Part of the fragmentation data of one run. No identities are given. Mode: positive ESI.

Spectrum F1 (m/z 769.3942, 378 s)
243.0986:3.3
365.1351:100.0
365.2024:2.8
366.1367:24.2
367.1446:4.6
367.2227:84.4
368.2268:19.5
369.2292:3.6
427.2448:18.8
428.2486:6.2

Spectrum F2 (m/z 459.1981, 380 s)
229.1558:13.0
257.1533:14.9
275.1584:21.7
285.1483:16.5
303.1564:40.6
321.1716:53.9
399.1750:65.6
400.1820:14.2
417.1811:16.4
459.1974:100.0

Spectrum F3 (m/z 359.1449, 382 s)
149.0235:16.8
155.0713:1.1
245.0795:2.1
253.0696:0.7
271.0853:1.2
297.0633:1.6
303.0830:20.7
304.0891:1.2
315.0764:0.8
359.1457:100.0

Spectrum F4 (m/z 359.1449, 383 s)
149.0249:19.2
150.0177:1.8
247.0099:2.2
297.0609:2.0
298.1740:1.8
301.1407:4.4
302.1450:1.7
303.0861:21.2
304.0834:3.3
359.1451:100.0

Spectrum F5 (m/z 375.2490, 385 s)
144.0813:12.1
145.0939:3.7
155.0849:2.6
169.1112:2.2
246.1848:8.6
253.1187:2.2
255.1403:3.8
291.1206:2.4
373.2363:3.2
375.2503:100.0

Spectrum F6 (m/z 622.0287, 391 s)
393.9718:4.0
413.9769:2.3
415.9720:2.2
455.9848:3.4
475.9938:4.7
477.9887:6.9
540.0062:15.3
541.0076:2.0
558.0165:4.9
622.0289:100.0

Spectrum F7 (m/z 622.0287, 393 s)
331.9518:2.0
393.9689:3.8
413.9760:2.3
415.9720:2.2
455.9876:3.3
475.9925:4.0
477.9901:5.8
540.0054:15.7
558.0157:5.7
622.0281:100.0

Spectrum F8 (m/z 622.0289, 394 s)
331.9534:1.7
393.9691:4.1
413.9763:2.5
415.9717:2.3
455.9887:2.9
475.9931:4.5
477.9872:7.0
540.0060:16.2
558.0179:6.0
622.0296:100.0

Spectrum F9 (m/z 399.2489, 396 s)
98.9852:6.3
109.1015:6.5
115.9616:6.9
137.0611:20.6
183.1136:6.2
209.1320:7.9
210.1378:8.3
309.2768:100.0
310.2795:20.2
361.2708:9.6

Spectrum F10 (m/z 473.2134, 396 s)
229.1593:10.9
257.1522:17.4
275.1612:12.6
303.1577:49.5
304.1625:9.3
321.1667:48.2
343.1474:14.1
399.1764:61.4
400.1801:21.3
473.2115:100.0

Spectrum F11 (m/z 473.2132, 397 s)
229.1607:16.4
257.1526:15.7
275.1646:13.5
285.1498:16.4
303.1585:49.7
321.1686:43.8
343.1485:17.8
399.1754:82.4
400.1810:27.5
473.2142:100.0

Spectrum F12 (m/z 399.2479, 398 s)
99.0470:6.6
143.0847:6.7
161.0967:6.3
163.1124:6.2
170.1065:10.9
216.1788:10.2
219.0784:6.3
309.2760:100.0
310.2776:28.9
399.2509:98.8

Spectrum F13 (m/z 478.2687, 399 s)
442.2908:100.0
443.2954:27.1
444.2991:2.7
478.2684:17.0

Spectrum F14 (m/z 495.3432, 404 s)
109.0010:0.7
150.0674:3.3
161.0878:1.0
168.0774:19.7
224.1098:1.5
241.1391:0.7
337.0913:0.6
456.2882:0.7
476.3802:1.5
495.3424:100.0

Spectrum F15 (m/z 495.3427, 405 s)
109.0092:3.7
130.0525:4.0
150.0670:19.5
168.0779:100.0
169.0788:3.4
224.1006:5.9
237.0879:3.3
311.2687:3.4
476.3850:7.1
495.3432:83.9

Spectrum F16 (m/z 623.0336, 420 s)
393.9702:25.8
413.9756:16.0
415.9708:13.4
455.9859:19.8
475.9944:19.6
477.9870:38.0
540.0059:100.0
541.0081:15.3
558.0155:38.5
623.0322:94.5

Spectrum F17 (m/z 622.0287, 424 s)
331.9518:2.1
393.9694:4.1
413.9775:2.9
415.9718:2.3
455.9867:3.7
475.9943:4.1
477.9892:6.7
540.0053:17.0
558.0173:5.9
622.0292:100.0

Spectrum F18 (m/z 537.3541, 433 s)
126.0640:1.0
157.0998:1.0
161.0938:1.9
231.1360:7.3
232.1403:2.1
321.2406:1.1
477.3317:14.6
478.3379:4.5
534.3903:1.0
537.3531:100.0

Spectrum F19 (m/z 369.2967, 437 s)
95.0885:4.8
105.0665:7.2
119.0881:4.4
131.0844:4.1
135.1093:4.4
145.1043:4.9
187.0114:4.5
261.1750:4.2
317.1979:4.7
369.2940:100.0

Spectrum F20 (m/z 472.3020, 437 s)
251.0415:5.4
315.2232:11.0
316.2322:2.8
375.2495:9.6
412.2818:100.0
413.2851:23.2
414.2821:5.6
469.2961:3.0
470.2899:3.4
472.3035:96.6

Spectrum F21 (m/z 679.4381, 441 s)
137.0207:76.7
138.0236:6.6
151.0367:9.3
178.0233:16.7
193.0466:20.1
211.0577:7.8
351.2137:100.0
352.2171:19.4
527.3095:10.6
621.3925:10.8

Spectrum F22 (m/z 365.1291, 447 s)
160.0871:100.0
172.0883:30.1
179.1430:72.5
186.1043:75.4
200.1195:46.0
239.0075:34.6
241.0038:39.5
255.0183:26.8
265.0241:70.7
267.0237:94.8

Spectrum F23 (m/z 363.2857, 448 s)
95.0870:3.6
123.0808:13.0
137.0943:2.8
163.1509:3.4
179.1418:100.0
180.1448:11.8
181.1498:5.5
193.1575:5.5
307.2251:4.2
363.2883:13.6

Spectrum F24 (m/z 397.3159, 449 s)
98.9843:4.7
144.0798:100.0
145.0642:4.7
145.0853:12.5
173.0947:26.0
175.1146:4.9
191.1056:23.0
209.1280:5.2
241.1882:5.3
395.3126:5.4

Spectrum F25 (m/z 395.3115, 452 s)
98.9884:12.7
105.0707:9.1
144.0779:8.9
157.1018:13.3
173.1033:8.0
227.1376:9.1
267.1726:13.4
377.3195:7.7
393.2883:9.4
395.3123:100.0

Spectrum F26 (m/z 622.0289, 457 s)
331.9542:2.2
393.9712:3.6
413.9772:2.3
415.9710:2.3
455.9864:3.3
475.9899:3.6
477.9895:6.1
540.0052:15.4
558.0179:5.6
622.0294:100.0

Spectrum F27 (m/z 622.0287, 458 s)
331.9529:2.4
393.9715:5.0
413.9751:2.5
415.9719:2.4
455.9850:3.7
475.9929:3.9
477.9877:7.8
540.0048:17.6
558.0168:5.8
622.0289:100.0

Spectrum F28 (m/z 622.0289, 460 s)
331.9499:2.5
393.9693:4.9
413.9754:2.4
415.9726:2.5
455.9847:2.9
475.9909:4.1
477.9899:6.9
540.0056:17.1
558.0173:5.2
622.0290:100.0

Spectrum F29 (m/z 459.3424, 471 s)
122.1044:5.2
133.1019:5.3
167.1070:5.4
175.1421:4.8
179.1141:8.6
193.0786:4.5
231.2260:4.5
289.0653:4.5
344.3104:5.4
459.3362:100.0

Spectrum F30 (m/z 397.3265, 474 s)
109.1007:10.0
119.0852:9.8
144.0808:11.9
147.1183:10.0
157.1026:13.2
175.1108:9.6
209.1348:9.1
271.2010:10.3
381.3156:11.8
397.3259:100.0

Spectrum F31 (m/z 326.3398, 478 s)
109.1027:1.9
116.1058:5.7
123.1158:2.8
144.1408:2.4
172.1712:1.7
256.2650:21.3
257.2285:2.2
257.2658:5.2
284.2842:2.3
326.3401:100.0

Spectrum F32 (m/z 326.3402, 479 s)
100.0788:3.8
144.1373:3.9
169.0963:5.2
170.1615:4.1
209.1198:4.5
256.2617:25.7
257.2682:6.8
258.8813:3.7
265.2164:4.4
326.3420:100.0

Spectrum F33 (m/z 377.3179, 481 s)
135.1154:12.3
142.0751:12.9
149.1337:16.4
157.1002:100.0
158.1050:14.4
159.1166:54.2
197.1293:9.6
251.1766:12.5
375.2993:13.2
377.3174:40.4

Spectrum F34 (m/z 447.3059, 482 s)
140.0656:6.1
147.0875:6.6
165.0031:5.9
175.1479:7.6
176.0829:6.3
237.2186:6.6
289.3039:6.6
302.1931:5.7
445.3582:12.9
447.3065:100.0

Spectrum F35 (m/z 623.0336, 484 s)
331.9523:13.0
393.9690:26.9
413.9739:16.6
455.9822:24.1
475.9914:21.2
477.9871:37.4
540.0044:100.0
541.0106:13.1
558.0148:31.9
623.0293:77.5

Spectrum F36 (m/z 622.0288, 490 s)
351.9622:1.9
393.9716:4.2
413.9788:2.1
415.9691:2.5
455.9867:3.4
475.9955:4.2
477.9903:7.5
540.0065:17.6
558.0170:5.8
622.0305:100.0

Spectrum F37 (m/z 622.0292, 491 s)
331.9537:2.3
393.9690:3.9
413.9765:3.1
415.9699:2.5
455.9861:3.0
475.9925:3.9
477.9864:6.1
540.0052:15.3
558.0145:5.5
622.0286:100.0

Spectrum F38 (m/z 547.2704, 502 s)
355.1022:6.2
473.2057:13.3
475.2165:18.3
477.2253:6.9
487.2376:6.3
504.2462:13.2
505.2507:8.0
516.2657:17.9
532.2538:7.3
547.2735:100.0

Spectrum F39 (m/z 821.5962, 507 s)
190.9024:1.8
213.1528:2.0
273.0737:1.9
303.2556:1.9
331.2535:1.9
427.3177:3.6
441.3239:2.8
451.2651:1.9
643.4995:1.9
821.5978:100.0

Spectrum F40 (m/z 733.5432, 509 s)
99.0445:1.2
178.9009:1.0
181.1252:1.8
193.0797:1.1
195.1252:0.9
258.1900:1.0
304.1550:1.0
451.3292:1.0
730.5550:1.6
733.5417:100.0

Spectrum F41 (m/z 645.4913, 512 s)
140.0404:5.9
144.0598:2.8
261.1286:2.6
269.1714:2.9
271.1654:2.6
412.3562:2.5
503.3690:4.9
503.4130:2.6
643.4443:2.5
645.4908:100.0

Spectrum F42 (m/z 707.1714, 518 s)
223.0625:6.9
285.0092:7.0
299.0590:6.0
300.0582:5.6
301.0602:8.1
355.0664:6.0
356.0712:9.7
357.0674:11.7
361.0247:5.6
707.1696:100.0

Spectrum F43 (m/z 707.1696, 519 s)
223.0654:9.3
287.0043:6.5
299.0639:8.0
300.0595:6.5
301.0569:8.3
356.0716:10.7
357.0735:7.6
359.0264:7.4
361.0230:7.4
707.1722:100.0

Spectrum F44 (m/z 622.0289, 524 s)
331.9536:2.5
393.9693:4.0
413.9753:2.6
415.9728:2.7
455.9872:3.4
475.9930:3.6
477.9894:6.1
540.0056:16.3
558.0148:5.0
622.0289:100.0

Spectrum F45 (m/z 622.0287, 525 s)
331.9523:2.3
393.9688:4.1
413.9749:2.6
415.9698:2.7
455.9873:4.1
475.9928:3.7
477.9895:7.0
540.0051:16.9
558.0173:5.1
622.0286:100.0

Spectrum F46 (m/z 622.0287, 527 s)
331.9530:2.4
393.9684:4.5
413.9748:3.2
415.9716:2.5
455.9857:3.7
475.9918:5.1
477.9895:6.4
540.0062:16.3
558.0170:5.8
622.0286:100.0

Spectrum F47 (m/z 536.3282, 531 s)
147.1156:6.2
253.0423:95.6
254.0436:10.9
282.2794:6.0
309.1041:100.0
310.1060:13.1
327.1184:4.8
365.1668:78.1
366.1687:12.9
421.2260:10.2

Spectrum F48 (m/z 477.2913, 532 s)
147.1165:14.5
177.0097:2.8
253.0426:100.0
254.0431:11.7
271.0518:4.1
294.0598:3.9
309.1040:49.7
310.1074:9.6
365.1637:18.0
366.1685:7.5

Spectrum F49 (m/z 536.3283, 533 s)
253.0415:100.0
254.0378:8.6
271.0553:7.0
282.2758:37.3
283.2823:6.1
309.1036:97.8
310.1092:18.2
311.1137:7.2
365.1662:86.4
366.1678:15.2

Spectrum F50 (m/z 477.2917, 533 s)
147.1188:11.2
148.1184:10.8
167.1506:6.5
253.0408:100.0
254.0510:15.0
271.0551:9.0
284.8140:6.8
309.1016:33.9
310.1130:13.9
365.1617:9.6

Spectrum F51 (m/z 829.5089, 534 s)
107.0890:1.8
125.0984:1.5
199.1340:3.7
221.1094:1.0
225.0782:1.1
345.2523:1.0
419.2407:2.1
433.2591:1.9
662.4480:1.5
829.5095:100.0

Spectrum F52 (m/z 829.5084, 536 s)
199.1436:3.6
230.1388:3.8
235.1301:4.1
264.8250:4.0
352.8101:3.5
420.2662:3.3
501.3810:3.5
617.3536:4.7
618.3700:3.3
829.5065:100.0

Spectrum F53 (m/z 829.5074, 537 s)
108.0902:5.6
109.0608:5.4
129.0311:6.4
136.0679:6.2
153.1293:6.4
190.8959:5.5
191.9037:6.3
528.0050:6.8
660.9734:6.2
829.5080:100.0

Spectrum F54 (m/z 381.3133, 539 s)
169.1002:13.0
173.0974:13.1
181.0993:18.5
197.1295:18.4
199.1111:13.5
214.1352:58.1
241.1597:18.9
242.1644:18.5
268.1842:31.7
381.3120:100.0

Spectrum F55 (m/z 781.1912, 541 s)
167.0560:7.2
223.0634:9.5
285.0059:9.2
299.0583:14.5
301.0575:8.4
355.0673:19.7
356.0656:12.1
357.0688:14.5
359.0239:7.3
781.1921:100.0

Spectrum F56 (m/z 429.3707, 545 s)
149.0939:13.7
163.1104:9.9
165.0910:100.0
166.0918:12.3
175.1147:12.4
177.0902:19.3
191.1057:26.1
205.1200:24.9
233.1552:11.8
429.3731:10.1

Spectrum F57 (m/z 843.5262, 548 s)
145.0762:5.8
190.9002:9.3
249.0782:5.1
262.8277:6.5
282.8309:4.4
284.8072:9.8
519.8844:6.0
598.6262:5.3
676.4305:6.2
843.5160:100.0

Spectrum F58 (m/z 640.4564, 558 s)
97.1006:6.3
140.0381:28.5
161.9771:11.0
162.0193:100.0
182.1187:7.4
190.0681:7.1
284.8119:6.8
376.2584:7.7
398.2294:8.7
511.0581:7.2

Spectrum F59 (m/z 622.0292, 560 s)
331.9529:2.4
393.9702:4.0
413.9753:2.7
455.9876:3.6
475.9935:3.9
477.9878:7.6
540.0067:18.4
541.0056:2.5
558.0169:5.9
622.0300:100.0

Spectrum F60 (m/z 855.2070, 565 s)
299.0633:17.5
355.0715:34.3
356.0732:37.1
357.0681:32.3
358.0652:25.0
359.0401:24.1
360.0322:11.1
371.1048:18.8
431.0883:12.9
855.2130:100.0

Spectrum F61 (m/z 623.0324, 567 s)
393.9702:29.3
413.9774:18.4
415.9762:14.4
455.9906:25.6
475.9959:27.3
477.9912:41.5
540.0085:100.0
541.0089:18.0
558.0198:38.1
623.0341:96.9

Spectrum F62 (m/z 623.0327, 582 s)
331.9492:14.1
393.9687:21.3
415.9707:21.6
455.9868:26.8
475.9931:22.0
477.9853:46.6
540.0040:100.0
541.0062:14.5
558.0148:28.6
623.0319:86.8

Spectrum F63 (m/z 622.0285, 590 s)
331.9518:3.4
393.9693:5.5
413.9758:3.7
415.9774:3.4
455.9834:4.2
475.9938:3.4
477.9868:7.4
540.0040:19.3
558.0155:5.9
622.0273:100.0

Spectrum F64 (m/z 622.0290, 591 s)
393.9707:3.5
413.9745:3.5
415.9700:3.2
455.9875:5.0
475.9916:3.9
477.9923:5.2
540.0046:15.2
541.0114:3.0
558.0151:6.1
622.0281:100.0

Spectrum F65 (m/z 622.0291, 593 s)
289.9423:2.7
351.9594:2.9
393.9676:4.0
413.9776:4.4
455.9879:5.1
475.9944:4.6
477.9882:6.0
540.0065:17.9
558.0181:5.3
622.0317:100.0

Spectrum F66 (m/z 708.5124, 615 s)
439.2027:19.4
495.2657:100.0
496.2704:26.4
551.3273:94.1
552.3341:31.7
607.3882:61.1
608.3970:31.1
609.4011:11.3
663.4512:40.6
664.4601:21.7

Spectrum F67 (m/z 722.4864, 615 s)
495.2628:29.2
496.2650:7.6
551.3287:24.1
552.3291:8.2
607.3870:13.1
608.3961:8.7
663.4484:6.9
664.4517:4.3
685.3242:4.0
685.4358:100.0

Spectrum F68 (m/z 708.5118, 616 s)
439.2027:23.3
495.2655:97.7
496.2684:39.1
497.2716:8.4
551.3278:100.0
552.3287:38.0
607.3927:72.1
608.3943:32.2
663.4539:39.1
664.4557:21.0

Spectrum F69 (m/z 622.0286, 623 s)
289.9419:3.6
351.9659:4.6
381.1741:3.5
393.9667:6.3
415.9680:3.9
455.9884:5.6
477.9911:9.0
539.9994:21.0
558.0142:5.5
622.0272:100.0

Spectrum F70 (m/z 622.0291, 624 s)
125.9930:2.7
393.9695:3.4
415.9703:3.8
455.9874:3.4
475.9932:5.2
477.9872:7.2
540.0006:16.0
558.0208:7.2
559.5122:3.3
622.0267:100.0

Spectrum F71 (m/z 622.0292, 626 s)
247.9282:3.5
331.9511:3.5
352.9395:3.9
455.9948:5.1
477.9952:7.9
540.0078:14.1
559.5196:5.1
560.5141:9.7
561.5301:5.3
622.0297:100.0

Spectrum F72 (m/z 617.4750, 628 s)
132.9891:7.1
175.0341:5.7
194.0992:5.7
222.0601:5.9
415.9792:5.7
447.1974:6.1
559.4515:15.6
559.5145:100.0
560.5132:29.6
615.5899:17.4

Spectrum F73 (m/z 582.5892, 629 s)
158.9634:5.8
176.0671:3.9
281.2931:14.2
282.2784:100.0
283.2805:21.6
284.2926:4.0
299.3044:38.0
300.3094:12.4
311.3214:4.2
537.5354:7.7

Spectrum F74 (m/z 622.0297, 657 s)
175.0284:3.8
265.1749:3.7
351.9601:4.7
393.9875:4.8
413.9712:6.9
475.9987:4.4
477.9968:7.7
540.0071:25.5
558.0193:8.3
622.0306:100.0

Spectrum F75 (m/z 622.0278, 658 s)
123.0800:5.4
158.9607:5.3
176.0622:3.9
274.9344:4.1
353.9507:3.9
455.9893:5.1
475.9934:4.7
477.9896:12.1
540.0019:28.4
622.0246:100.0

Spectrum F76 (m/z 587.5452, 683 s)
140.0683:7.2
146.9166:5.4
158.9663:6.6
193.0134:5.9
226.9498:6.7
256.1191:5.9
317.0326:5.2
381.9933:5.7
477.1056:5.1
587.5506:100.0

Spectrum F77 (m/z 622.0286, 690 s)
148.9360:3.6
226.9469:3.5
237.0874:4.0
327.9957:3.7
334.9549:4.2
411.9889:4.1
413.9760:5.3
540.0016:25.0
558.0043:4.6
622.0317:100.0

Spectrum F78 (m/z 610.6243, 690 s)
281.2948:22.9
282.2802:96.3
283.2811:14.3
299.3038:56.4
300.3083:13.7
309.3242:26.0
310.3095:100.0
311.3100:18.3
327.3347:25.1
565.5600:11.7

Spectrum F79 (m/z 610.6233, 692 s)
281.2923:17.6
282.2759:100.0
283.2832:28.8
299.3052:28.2
309.3192:23.3
310.3101:87.9
311.3101:21.1
327.3348:27.4
328.3381:8.9
566.5676:7.7

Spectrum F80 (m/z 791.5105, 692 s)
158.9641:34.5
175.0500:8.6
226.9526:30.5
230.2444:7.7
312.0414:7.7
451.0109:11.1
587.4828:9.9
587.5458:100.0
588.5521:43.9
589.5511:15.5

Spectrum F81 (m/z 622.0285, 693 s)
180.9610:4.2
203.9994:4.7
393.9664:4.2
413.9589:5.0
415.9741:10.7
475.9955:5.5
477.9922:9.6
540.0013:16.2
619.4024:4.3
622.0291:100.0

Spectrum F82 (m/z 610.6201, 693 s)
175.0324:15.4
281.2967:16.7
282.2778:80.6
299.3061:33.4
309.3279:31.5
310.3090:100.0
311.3096:32.5
327.3334:19.7
328.3343:14.0
566.5705:12.0

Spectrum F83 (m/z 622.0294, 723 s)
267.9448:3.8
393.9627:3.4
413.9790:5.7
455.9841:6.1
475.9896:3.9
477.9843:6.5
540.0015:18.5
541.0233:5.2
558.0245:3.4
622.0287:100.0

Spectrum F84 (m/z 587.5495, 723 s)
125.0942:7.7
158.9600:6.6
184.8866:7.5
216.9181:14.4
255.0474:10.2
263.0442:6.5
331.1474:8.2
352.2056:9.2
421.2683:7.0
587.5458:100.0

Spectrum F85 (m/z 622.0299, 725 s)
216.9258:3.0
269.9357:2.8
373.9626:3.5
393.9685:7.8
475.9898:2.8
477.9849:7.4
540.0027:14.9
541.0079:3.3
558.0278:3.1
622.0292:100.0

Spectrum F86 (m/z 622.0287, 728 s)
393.9672:3.6
413.9767:3.9
415.9738:3.4
455.9920:2.3
475.9900:4.9
477.9916:7.6
539.9464:2.5
540.0087:17.6
558.0146:6.0
622.0272:100.0

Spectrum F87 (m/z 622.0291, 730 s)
351.9595:2.3
393.9717:4.4
413.9743:4.5
455.9833:2.8
457.9818:2.3
475.9954:5.2
477.9875:6.7
540.0059:17.7
558.0148:6.1
622.0279:100.0

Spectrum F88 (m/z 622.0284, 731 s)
331.9553:2.3
393.9703:4.3
413.9720:3.1
415.9656:3.6
455.9893:3.6
475.9908:6.2
477.9878:7.2
540.0079:16.5
558.0123:5.4
622.0288:100.0

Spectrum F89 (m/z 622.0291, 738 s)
393.9718:4.7
413.9757:3.6
415.9728:3.3
455.9889:3.6
475.9920:3.8
477.9885:7.9
540.0050:18.2
541.0065:2.8
558.0124:5.0
622.0287:100.0

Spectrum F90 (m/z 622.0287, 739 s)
331.9541:2.5
393.9712:4.5
413.9770:3.6
415.9728:2.8
455.9832:3.9
475.9953:4.3
477.9872:6.2
540.0064:18.5
558.0168:6.1
622.0303:100.0

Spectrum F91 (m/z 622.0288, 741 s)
331.9525:2.5
393.9688:5.1
413.9748:3.9
415.9718:2.6
455.9863:4.1
475.9939:5.1
477.9885:7.7
540.0057:15.5
558.0172:6.3
622.0289:100.0

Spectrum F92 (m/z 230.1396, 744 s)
107.0597:15.3
116.9524:4.3
124.0855:32.7
148.0888:23.2
149.0838:23.7
172.0831:10.5
173.0781:4.2
189.1121:10.2
213.1125:4.0
230.1386:100.0

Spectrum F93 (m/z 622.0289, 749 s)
393.9680:3.7
413.9746:2.2
415.9704:2.5
455.9863:3.3
475.9944:3.6
477.9890:6.2
540.0052:16.7
541.0067:2.0
558.0184:5.5
622.0288:100.0

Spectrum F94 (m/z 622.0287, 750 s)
331.9532:2.5
393.9699:3.4
413.9760:2.3
415.9725:2.2
455.9877:3.2
475.9920:3.5
477.9883:6.0
540.0043:15.9
558.0170:5.4
622.0275:100.0

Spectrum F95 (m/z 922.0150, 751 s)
136.0755:3.7
240.9182:3.9
246.8620:3.8
266.9084:4.4
283.0464:4.0
622.0251:10.1
705.9831:5.8
778.5844:4.0
794.2505:4.4
922.0154:100.0

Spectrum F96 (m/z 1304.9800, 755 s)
622.0299:5.4
683.9546:7.8
701.9606:100.0
702.9611:16.7
703.9633:40.0
704.9622:4.2
711.9554:10.4
713.9597:5.5
724.9742:5.2
1304.9752:14.6

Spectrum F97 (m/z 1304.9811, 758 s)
683.9498:17.8
701.9617:100.0
702.9649:17.2
703.9613:42.0
704.9636:6.0
711.9590:9.8
712.9615:3.4
713.9504:4.7
724.9802:3.7
1304.9827:15.0

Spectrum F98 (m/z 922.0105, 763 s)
250.9348:4.8
258.8912:3.4
260.8731:3.7
270.8611:3.3
301.1449:10.9
302.1504:3.3
622.0410:6.6
706.9627:3.7
739.9522:5.1
922.0154:100.0

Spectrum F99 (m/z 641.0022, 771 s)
282.8812:26.4
425.1373:28.7
457.9250:23.3
502.6980:21.7
538.0374:22.5
540.0114:49.6
559.7360:31.0
602.0222:100.0
622.0432:23.6
624.0889:31.4

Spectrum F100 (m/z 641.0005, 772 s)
252.9410:10.4
385.8481:8.9
545.0136:8.9
602.0235:100.0
603.0423:11.2
640.9962:34.8

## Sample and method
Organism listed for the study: Coral
Instrument: Q Exactive
Study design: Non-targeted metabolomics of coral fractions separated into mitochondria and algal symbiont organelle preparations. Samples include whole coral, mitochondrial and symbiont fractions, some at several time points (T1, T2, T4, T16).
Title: Coral Organelles
MassIVE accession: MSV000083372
